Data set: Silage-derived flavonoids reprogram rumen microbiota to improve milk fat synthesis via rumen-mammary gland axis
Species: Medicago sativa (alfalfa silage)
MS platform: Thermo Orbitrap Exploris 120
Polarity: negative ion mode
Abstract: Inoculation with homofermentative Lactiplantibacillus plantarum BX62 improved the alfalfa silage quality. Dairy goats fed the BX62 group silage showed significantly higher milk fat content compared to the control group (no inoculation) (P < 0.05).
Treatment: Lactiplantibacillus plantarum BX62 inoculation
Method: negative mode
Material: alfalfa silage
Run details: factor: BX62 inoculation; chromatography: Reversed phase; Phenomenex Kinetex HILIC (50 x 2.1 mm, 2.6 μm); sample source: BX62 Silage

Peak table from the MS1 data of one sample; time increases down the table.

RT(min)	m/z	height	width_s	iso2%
3.44	569.165	6.1e6	2	-
3.44	289.201	2.8e6	6	-
3.44	555.076	2.0e6	2	-
3.44	492.227	2.0e6	3	-
3.44	1016.516	2.0e6	2	-
3.44	618.236	1.8e6	3	-
3.44	547.179	1.5e6	2	-
3.44	605.306	1.4e6	1	-
3.44	633.086	1.3e6	3	-
3.44	670.292	1.1e6	2	-
3.44	405.045	1.1e6	3	-
3.45	588.277	6.4e6	4	-
3.45	667.259	6.4e6	4	-
3.45	645.253	5.3e6	3	-
3.45	183.102	3.8e6	3	-
3.45	647.268	2.5e6	3	-
3.45	371.170	2.4e6	4	-
3.45	603.076	2.3e6	2	-
3.45	459.149	2.1e6	3	-
3.45	567.174	2.0e6	4	-
3.45	364.030	1.9e6	2	-
3.45	441.259	1.6e6	4	-
3.45	573.272	1.5e6	5	-
3.45	974.403	2.7e6	3	-
3.45	258.092	2.5e6	4	-
3.45	713.173	2.1e6	3	-
3.45	306.137	2.1e6	7	-
3.45	473.165	1.9e6	5	-
3.45	404.192	1.7e6	4	-
3.45	406.572	1.5e6	5	-
3.45	605.259	1.2e6	5	-
3.45	496.110	1.0e6	4	-
3.46	543.261	3.1e6	3	-
3.46	706.303	3.0e6	3	-
3.46	555.185	2.5e6	2	-
3.46	203.128	2.2e6	3	-
3.46	547.144	2.2e6	5	-
3.46	599.081	2.0e6	3	-
3.46	531.184	1.4e6	2	-
3.46	502.111	1.3e6	4	-
